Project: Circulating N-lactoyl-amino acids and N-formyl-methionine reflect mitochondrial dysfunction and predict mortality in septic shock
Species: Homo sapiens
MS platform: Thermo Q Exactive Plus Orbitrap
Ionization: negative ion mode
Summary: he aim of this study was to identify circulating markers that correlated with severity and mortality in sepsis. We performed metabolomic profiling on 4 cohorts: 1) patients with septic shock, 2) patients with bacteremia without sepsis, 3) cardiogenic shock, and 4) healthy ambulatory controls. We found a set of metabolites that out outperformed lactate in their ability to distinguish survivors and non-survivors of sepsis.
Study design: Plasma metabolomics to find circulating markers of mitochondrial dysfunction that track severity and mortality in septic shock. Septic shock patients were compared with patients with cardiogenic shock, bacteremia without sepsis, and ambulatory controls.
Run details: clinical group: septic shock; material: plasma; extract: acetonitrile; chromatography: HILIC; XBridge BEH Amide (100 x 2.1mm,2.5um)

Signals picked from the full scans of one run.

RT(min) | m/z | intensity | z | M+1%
1.45 | 269.212 | 7.7e5 | 1 | 30
1.45 | 185.155 | 7.2e5 | - | -
1.45 | 433.040 | 6.6e5 | - | -
1.45 | 188.002 | 6.1e5 | - | -
1.45 | 253.065 | 4.8e5 | - | -
1.45 | 119.017 | 4.6e5 | - | -
1.45 | 435.039 | 4.0e5 | - | -
1.45 | 312.823 | 3.7e5 | - | -
1.45 | 190.051 | 3.6e5 | - | -
1.45 | 419.208 | 3.3e5 | - | -
1.45 | 300.263 | 3.1e5 | - | -
1.45 | 264.107 | 2.8e5 | - | -
1.45 | 183.103 | 2.2e5 | - | -
1.45 | 207.066 | 2.2e5 | - | -
1.45 | 573.453 | 2.2e5 | - | -
1.45 | 136.017 | 1.7e5 | - | -
1.45 | 311.096 | 1.7e5 | - | -
1.45 | 237.077 | 1.6e5 | - | -
1.45 | 593.479 | 1.5e5 | - | -
1.45 | 163.941 | 1.3e5 | - | -
1.45 | 96.960 | 1.2e5 | - | -
1.45 | 219.066 | 1.1e5 | - | -
1.47 | 224.804 | 9.6e5 | - | -
1.47 | 209.082 | 6.7e5 | 1 | 12
1.47 | 226.802 | 6.7e5 | - | -
1.47 | 267.197 | 5.8e5 | - | -
1.47 | 892.608 | 4.6e5 | 1 | 58
1.47 | 178.992 | 4.2e5 | - | -
1.47 | 142.051 | 2.9e5 | - | -
1.47 | 233.057 | 2.1e5 | - | -
1.47 | 329.176 | 1.6e5 | - | -
1.47 | 147.020 | 1.5e5 | - | -
1.47 | 228.799 | 1.4e5 | - | -
1.47 | 239.060 | 1.4e5 | - | -
1.47 | 850.596 | 1.3e5 | - | -
1.47 | 265.181 | 1.3e5 | - | -
1.47 | 226.068 | 1.2e5 | - | -
1.49 | 359.187 | 7.0e5 | 1 | 23
1.49 | 254.073 | 6.8e5 | 2 | 35
1.49 | 852.613 | 3.6e5 | 1 | 41
1.49 | 243.197 | 2.6e5 | - | -
1.49 | 149.134 | 2.4e5 | - | -
1.49 | 824.582 | 2.2e5 | - | -
1.49 | 225.104 | 2.1e5 | - | -
1.49 | 227.956 | 2.0e5 | - | -
1.49 | 376.097 | 1.8e5 | - | -
1.49 | 178.100 | 1.8e5 | - | -
1.49 | 309.171 | 1.8e5 | - | -
1.49 | 851.595 | 1.7e5 | - | -
1.49 | 847.560 | 1.5e5 | - | -
1.49 | 180.111 | 1.5e5 | - | -
1.49 | 234.096 | 1.4e5 | - | -
1.49 | 138.022 | 1.3e5 | - | -
1.49 | 234.976 | 1.3e5 | - | -
1.49 | 269.140 | 1.0e5 | - | -
1.51 | 183.139 | 9.7e5 | - | -
1.51 | 173.072 | 5.4e5 | - | -
1.51 | 225.957 | 4.8e5 | - | -
1.51 | 236.106 | 4.8e5 | - | -
1.51 | 499.234 | 3.8e5 | - | -
1.51 | 823.562 | 3.7e5 | - | -
1.51 | 162.020 | 3.5e5 | - | -
1.51 | 825.580 | 2.0e5 | - | -
1.51 | 826.598 | 1.9e5 | - | -
1.51 | 121.066 | 1.7e5 | - | -
1.51 | 445.333 | 1.6e5 | - | -
1.51 | 331.192 | 1.5e5 | - | -
1.51 | 93.038 | 1.4e5 | - | -
1.51 | 404.208 | 1.4e5 | - | -
1.51 | 220.147 | 1.3e5 | - | -
1.51 | 838.561 | 1.2e5 | - | -
1.51 | 255.133 | 1.0e5 | - | -
1.51 | 772.529 | 8.8e4 | - | -
1.51 | 236.950 | 7.7e4 | - | -
1.51 | 776.559 | 6.9e4 | - | -
1.53 | 746.513 | 2.7e5 | 1 | 38
1.53 | 748.529 | 2.2e5 | - | -
1.53 | 146.926 | 1.5e5 | - | -
1.53 | 722.513 | 1.3e5 | - | -
1.53 | 774.545 | 1.2e5 | - | -
1.55 | 429.301 | 9.6e5 | 1 | 28
1.55 | 435.203 | 9.3e5 | 1 | 27
1.55 | 766.540 | 5.4e5 | 1 | 37
1.55 | 762.509 | 5.2e5 | 1 | 43
1.55 | 115.076 | 4.4e5 | - | -
1.55 | 349.123 | 3.9e5 | 1 | 21
1.55 | 738.508 | 3.8e5 | - | -
1.55 | 363.218 | 2.5e5 | - | -
1.55 | 814.561 | 2.2e5 | 1 | 54
1.55 | 827.595 | 2.2e5 | 1 | 39
1.55 | 137.047 | 2.0e5 | - | -
1.55 | 764.521 | 1.9e5 | - | -
1.55 | 284.223 | 1.6e5 | - | -
1.55 | 147.118 | 1.6e5 | - | -
1.55 | 750.545 | 1.4e5 | - | -
1.55 | 171.012 | 1.4e5 | - | -
1.55 | 418.188 | 1.3e5 | - | -
1.55 | 343.192 | 1.0e5 | - | -
1.55 | 338.144 | 9.2e4 | - | -
1.57 | 385.169 | 8.1e5 | 1 | 22
1.57 | 799.561 | 7.8e5 | 1 | 40
1.57 | 73.030 | 6.8e5 | - | -
1.57 | 247.073 | 5.2e5 | 2 | 27
1.57 | 149.097 | 4.4e5 | - | -
1.57 | 801.576 | 3.5e5 | 1 | 37
1.57 | 407.244 | 2.7e5 | - | -
1.57 | 161.097 | 2.2e5 | - | -
1.57 | 714.509 | 2.1e5 | - | -
1.57 | 180.103 | 2.0e5 | - | -
1.57 | 225.125 | 1.9e5 | - | -
1.57 | 280.612 | 1.7e5 | - | -
1.57 | 135.056 | 1.4e5 | - | -
1.57 | 740.523 | 1.2e5 | - | -
1.57 | 489.323 | 1.1e5 | - | -
1.57 | 790.563 | 1.0e5 | - | -
1.57 | 726.544 | 8.7e4 | - | -
1.57 | 90.958 | 8.1e4 | - | -
1.57 | 804.574 | 6.9e4 | - | -
1.57 | 319.167 | 5.1e4 | - | -
1.59 | 159.067 | 9.0e5 | - | -
1.59 | 155.108 | 7.7e5 | - | -
1.59 | 194.046 | 7.1e5 | - | -
1.59 | 387.185 | 5.9e5 | - | -
1.59 | 156.067 | 4.1e5 | - | -
1.59 | 445.191 | 4.0e5 | 1 | 19
1.59 | 121.102 | 3.5e5 | - | -
1.59 | 155.071 | 3.3e5 | - | -
1.59 | 442.191 | 2.6e5 | - | -
1.59 | 199.098 | 2.3e5 | - | -
1.59 | 120.046 | 2.2e5 | - | -
1.59 | 455.248 | 2.2e5 | - | -
1.59 | 191.108 | 2.1e5 | - | -
1.59 | 108.022 | 1.3e5 | - | -
1.59 | 267.091 | 9.3e4 | - | -
1.59 | 440.060 | 8.2e4 | - | -
1.59 | 285.207 | 7.1e4 | - | -
1.59 | 361.203 | 6.9e4 | - | -
1.59 | 247.155 | 6.8e4 | - | -
1.59 | 248.081 | 6.7e4 | - | -
1.59 | 792.576 | 5.9e4 | - | -
1.59 | 111.045 | 4.6e4 | - | -
1.59 | 261.161 | 4.4e4 | - | -
1.61 | 82.954 | 1.0e6 | - | -
1.61 | 885.550 | 9.2e5 | 1 | 53
1.61 | 211.134 | 9.0e5 | - | -
1.61 | 255.081 | 8.8e5 | 2 | 24
1.61 | 233.067 | 6.9e5 | 2 | 16
1.61 | 761.582 | 6.1e5 | 1 | 44
1.61 | 759.566 | 5.9e5 | 1 | 39
1.61 | 308.097 | 5.8e5 | - | -
1.61 | 509.289 | 5.5e5 | - | -
1.61 | 98.025 | 5.5e5 | - | -
1.61 | 85.005 | 5.0e5 | - | -
1.61 | 507.273 | 5.0e5 | - | -
1.61 | 188.952 | 4.8e5 | - | -
1.61 | 303.055 | 4.5e5 | - | -
1.61 | 345.207 | 4.3e5 | - | -
1.61 | 201.150 | 4.1e5 | - | -
1.61 | 202.051 | 3.7e5 | - | -
1.61 | 163.077 | 3.7e5 | - | -
1.61 | 84.951 | 3.5e5 | - | -
1.61 | 253.145 | 3.4e5 | - | -
1.61 | 173.118 | 3.2e5 | - | -
1.61 | 190.949 | 3.1e5 | - | -
1.61 | 278.086 | 3.0e5 | - | -
1.61 | 354.139 | 2.8e5 | - | -
1.61 | 281.619 | 2.6e5 | - | -
1.61 | 151.024 | 2.4e5 | - | -
1.61 | 163.040 | 2.1e5 | - | -
1.61 | 132.868 | 2.0e5 | - | -
1.61 | 199.134 | 2.0e5 | - | -
1.61 | 445.296 | 1.9e5 | - | -
1.61 | 128.035 | 1.9e5 | - | -
1.61 | 425.255 | 1.8e5 | - | -
1.61 | 277.145 | 1.8e5 | - | -
1.61 | 733.551 | 1.7e5 | - | -
1.61 | 195.066 | 1.6e5 | - | -
1.61 | 461.368 | 1.4e5 | - | -
1.61 | 162.023 | 1.3e5 | - | -
1.61 | 327.218 | 1.2e5 | - | -
1.61 | 287.223 | 1.2e5 | - | -
1.61 | 744.562 | 1.1e5 | - | -
1.61 | 247.585 | 1.1e5 | - | -
1.61 | 309.208 | 1.1e5 | - | -
1.61 | 265.089 | 1.1e5 | - | -
1.61 | 787.598 | 1.1e5 | - | -
1.61 | 155.035 | 9.7e4 | - | -
1.61 | 169.087 | 9.5e4 | - | -
1.61 | 222.085 | 9.2e4 | - | -
1.61 | 127.051 | 8.4e4 | - | -
1.61 | 223.061 | 8.1e4 | - | -
1.61 | 869.675 | 7.1e4 | - | -
1.61 | 347.223 | 6.4e4 | - | -
1.61 | 154.051 | 5.0e4 | - | -
1.63 | 134.895 | 1.0e6 | - | -
1.63 | 255.088 | 7.7e5 | 1 | 14
1.63 | 181.087 | 7.5e5 | 1 | 11
1.63 | 165.056 | 6.6e5 | - | -
1.63 | 177.092 | 3.4e5 | - | -
1.63 | 149.024 | 2.7e5 | - | -
